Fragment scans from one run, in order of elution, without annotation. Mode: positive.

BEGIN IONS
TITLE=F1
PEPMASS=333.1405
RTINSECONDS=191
105.0335 10
149.0592 100
150.0617 10
211.0913 4
250.0663 4
255.1140 5
268.0991 3
301.1151 9
302.1155 3
331.2086 25
END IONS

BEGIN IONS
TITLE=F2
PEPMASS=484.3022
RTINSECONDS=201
119.0829 8
149.0625 9
165.0061 8
211.1221 10
215.0234 12
241.0773 8
255.1156 9
275.0110 8
302.1526 8
337.0992 15
343.0411 13
349.0083 8
380.8734 16
382.1957 9
439.7153 8
461.9647 9
468.2150 8
484.3028 100
END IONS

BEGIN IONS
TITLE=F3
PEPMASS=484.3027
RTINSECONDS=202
133.1001 11
138.9487 8
149.0140 12
198.9624 8
207.9167 8
211.9972 6
278.9571 9
278.9837 7
299.1412 12
303.1022 8
316.9143 8
337.0989 26
393.9327 8
395.3167 9
438.0315 8
438.3010 21
468.1854 9
484.3036 100
END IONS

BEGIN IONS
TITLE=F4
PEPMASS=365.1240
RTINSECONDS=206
105.0340 91
123.1096 71
136.0635 71
157.0075 69
157.0300 100
159.0074 66
161.0793 77
166.9708 66
190.0973 66
221.0861 66
243.0812 63
260.9215 54
296.1401 86
328.1554 60
347.1844 80
358.9361 77
363.1173 69
363.1857 60
END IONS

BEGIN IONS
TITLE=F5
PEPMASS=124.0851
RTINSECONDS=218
79.0538 7
96.0493 10
124.0874 100
END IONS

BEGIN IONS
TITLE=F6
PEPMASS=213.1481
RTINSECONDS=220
84.9584 14
93.0655 8
137.0952 8
149.1362 5
151.0775 9
155.1007 5
155.9720 7
167.1452 9
169.0488 9
186.0458 6
189.0261 8
197.0196 9
200.0866 6
213.1455 100
END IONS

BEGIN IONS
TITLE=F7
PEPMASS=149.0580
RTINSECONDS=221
97.0097 3
105.0340 28
121.0287 2
127.0830 3
133.0773 5
139.0722 3
149.0601 100
END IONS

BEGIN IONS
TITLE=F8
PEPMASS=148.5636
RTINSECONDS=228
74.9751 13
105.0332 100
121.0188 9
130.0876 13
END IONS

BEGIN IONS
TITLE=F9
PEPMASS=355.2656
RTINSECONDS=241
97.0633 42
100.1122 43
117.0688 42
127.0803 62
133.1000 42
135.1167 49
138.1344 48
145.0993 100
148.1218 49
159.1159 64
165.1198 43
209.1490 48
226.1642 52
241.1925 58
269.1913 64
331.0595 42
344.9367 42
346.2248 54
END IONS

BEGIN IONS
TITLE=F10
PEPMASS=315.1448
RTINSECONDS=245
105.0340 15
149.0595 100
150.0606 13
END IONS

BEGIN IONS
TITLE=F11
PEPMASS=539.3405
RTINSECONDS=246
130.0513 10
145.1028 12
148.0600 36
171.1173 9
209.1352 13
211.1469 12
213.1603 8
227.1436 14
295.2058 18
337.2514 24
338.2524 12
355.2631 14
484.3049 100
485.3064 24
502.3152 33
503.3271 13
520.3275 26
539.3411 10
END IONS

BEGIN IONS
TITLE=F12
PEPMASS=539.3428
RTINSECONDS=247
121.1040 12
148.0599 52
185.1341 16
201.1608 16
209.1346 21
230.0932 16
295.2379 13
319.2427 31
335.9535 11
337.2539 40
355.2506 11
484.3060 100
485.3104 45
502.3188 51
503.3286 22
520.3384 27
521.3218 16
539.3395 14
END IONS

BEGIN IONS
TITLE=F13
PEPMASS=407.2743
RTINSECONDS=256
195.1171 5
197.1307 5
199.1453 7
213.1619 7
231.1726 5
243.1376 10
245.1483 5
271.1726 5
307.2387 13
308.2450 4
335.2367 14
336.2403 5
353.2469 100
354.2518 29
371.2574 45
372.2607 12
389.2697 47
390.2691 12
END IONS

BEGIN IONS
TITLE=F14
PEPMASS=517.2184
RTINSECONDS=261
99.0815 7
109.0588 8
118.9919 7
142.9377 100
151.0910 8
160.9451 7
179.9972 10
189.0759 8
228.1746 8
307.1898 11
320.2274 8
325.2958 8
338.0659 7
367.0594 7
370.1710 7
394.2116 7
513.5250 8
517.2239 11
END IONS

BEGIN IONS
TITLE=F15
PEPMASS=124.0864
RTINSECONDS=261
84.9540 5
113.0393 11
124.0885 100
END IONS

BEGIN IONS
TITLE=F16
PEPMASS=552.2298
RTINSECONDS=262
243.2141 12
337.1034 14
395.2268 29
409.1885 13
413.2324 41
414.2357 12
424.1547 13
431.2448 21
432.9689 13
451.2601 13
493.1979 35
494.1995 13
511.2077 43
516.3380 18
529.2161 100
530.2124 68
531.2135 16
550.1677 15
END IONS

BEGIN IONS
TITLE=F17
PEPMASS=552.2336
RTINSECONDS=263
107.0853 21
334.0002 9
395.2252 32
396.2269 16
399.1222 11
413.2366 64
414.2338 23
431.2465 27
449.2594 11
493.1939 33
511.1169 10
511.1919 21
511.2167 24
512.2044 36
513.1924 10
516.3381 14
529.2151 100
530.2202 43
END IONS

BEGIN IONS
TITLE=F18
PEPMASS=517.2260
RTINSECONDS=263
120.0866 21
142.9388 100
147.1066 13
161.1036 8
168.9060 10
169.1287 11
173.9405 9
197.0101 9
199.1152 10
203.1365 11
217.9779 10
307.1229 9
339.2664 10
355.8837 9
480.5705 9
481.9931 10
498.1169 12
517.2256 60
END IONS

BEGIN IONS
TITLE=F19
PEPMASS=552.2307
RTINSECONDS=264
136.9273 6
203.0652 6
337.0998 8
395.2255 15
396.2185 7
413.2389 27
414.2344 12
431.2432 15
432.2546 7
493.1889 17
498.3374 7
511.2077 31
512.1914 6
529.2128 100
530.2234 21
531.2051 10
532.2131 8
547.2164 6
END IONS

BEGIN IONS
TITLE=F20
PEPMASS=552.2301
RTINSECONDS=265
272.9957 10
337.1105 17
395.2288 36
413.2368 62
414.2421 17
431.2488 22
432.2557 9
449.2576 12
493.1949 28
493.4732 8
494.1657 10
495.1961 9
511.1689 10
511.2034 30
512.2048 13
529.2158 100
530.2048 26
531.2034 12
END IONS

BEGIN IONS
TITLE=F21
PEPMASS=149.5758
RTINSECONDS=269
95.0451 12
105.0342 100
113.9648 19
121.0388 16
122.0183 17
144.9601 15
END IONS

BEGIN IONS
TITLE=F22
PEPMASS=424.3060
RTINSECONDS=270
119.0872 12
180.9854 21
213.1579 15
217.2754 15
225.1715 17
243.1520 13
245.1515 14
253.1608 14
353.2457 34
355.2623 25
371.2576 100
372.2656 17
372.2824 19
373.2708 41
396.1154 14
408.1365 13
417.2640 14
424.3018 55
END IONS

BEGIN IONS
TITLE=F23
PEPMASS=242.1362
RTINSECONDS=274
105.0301 13
134.0611 10
153.0641 10
157.0722 11
162.0612 19
191.1083 9
196.1026 12
197.1044 10
199.1000 10
199.1476 13
206.1116 16
212.1065 10
215.1192 18
222.9415 14
224.1231 100
225.1276 11
233.1306 47
242.1388 79
END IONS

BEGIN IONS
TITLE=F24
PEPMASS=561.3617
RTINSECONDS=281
127.1100 10
159.0265 8
160.9053 10
164.9175 17
269.1075 8
271.0896 8
288.9224 8
317.0993 9
334.0705 10
354.9680 8
365.0264 8
397.4692 12
398.9531 9
461.8147 9
468.9251 10
483.0886 13
559.3206 8
561.3627 100
END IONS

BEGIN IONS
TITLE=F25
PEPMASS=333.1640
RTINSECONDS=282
105.0338 5
106.0305 4
136.9292 3
149.0602 100
150.0620 6
151.0000 4
156.0783 3
192.9935 4
219.0357 3
225.0485 4
233.1082 4
255.1580 3
262.1148 4
319.3947 3
331.2166 6
END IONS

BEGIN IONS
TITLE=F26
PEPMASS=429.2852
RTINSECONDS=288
84.0791 5
103.0514 4
120.9894 8
135.1436 4
138.1013 4
179.0698 9
193.1127 5
267.2141 4
273.1701 4
289.2550 4
333.1231 4
356.2521 4
363.0928 4
370.9754 4
399.0862 4
407.0536 7
407.8564 5
429.2814 100
END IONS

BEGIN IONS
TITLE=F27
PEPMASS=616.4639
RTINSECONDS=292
117.0929 40
125.9900 29
212.9122 31
233.1736 23
245.9398 43
246.9233 38
247.9285 41
266.9264 23
287.9475 25
289.9440 23
383.3341 30
413.2373 31
433.2843 24
455.9895 30
476.0016 34
511.1916 33
540.0140 75
616.4570 100
END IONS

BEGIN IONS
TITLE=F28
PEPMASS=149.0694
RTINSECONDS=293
105.0335 100
128.0122 17
146.0277 11
END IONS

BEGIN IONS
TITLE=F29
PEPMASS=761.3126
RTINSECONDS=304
184.0725 9
211.1183 19
241.1361 12
254.1133 9
271.1598 9
297.1245 18
299.1366 100
303.1663 11
313.1607 9
333.1017 13
337.0966 12
343.1790 9
462.2032 11
475.1771 98
476.1715 44
583.2554 24
759.0751 10
759.2708 18
END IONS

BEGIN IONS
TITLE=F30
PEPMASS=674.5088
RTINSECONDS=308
117.0912 100
118.0941 27
200.1260 20
206.0667 27
207.1113 26
233.1714 35
289.0970 25
291.2173 28
337.1094 96
338.1136 33
343.0410 24
365.1396 59
388.8155 20
391.4236 19
446.7651 19
450.1634 20
590.7905 20
674.5157 96
END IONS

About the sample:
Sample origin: Homo sapiens
MS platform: impact
Preparation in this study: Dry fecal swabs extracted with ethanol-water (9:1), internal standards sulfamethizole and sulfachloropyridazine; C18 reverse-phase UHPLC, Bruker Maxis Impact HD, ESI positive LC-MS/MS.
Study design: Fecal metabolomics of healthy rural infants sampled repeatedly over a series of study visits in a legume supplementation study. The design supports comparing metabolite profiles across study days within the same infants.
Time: day 12
Method: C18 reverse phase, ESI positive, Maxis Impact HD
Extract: ethanol-water (9:1)
Clinical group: healthy
Material: feces
Project: Malawi Legume Study
MassIVE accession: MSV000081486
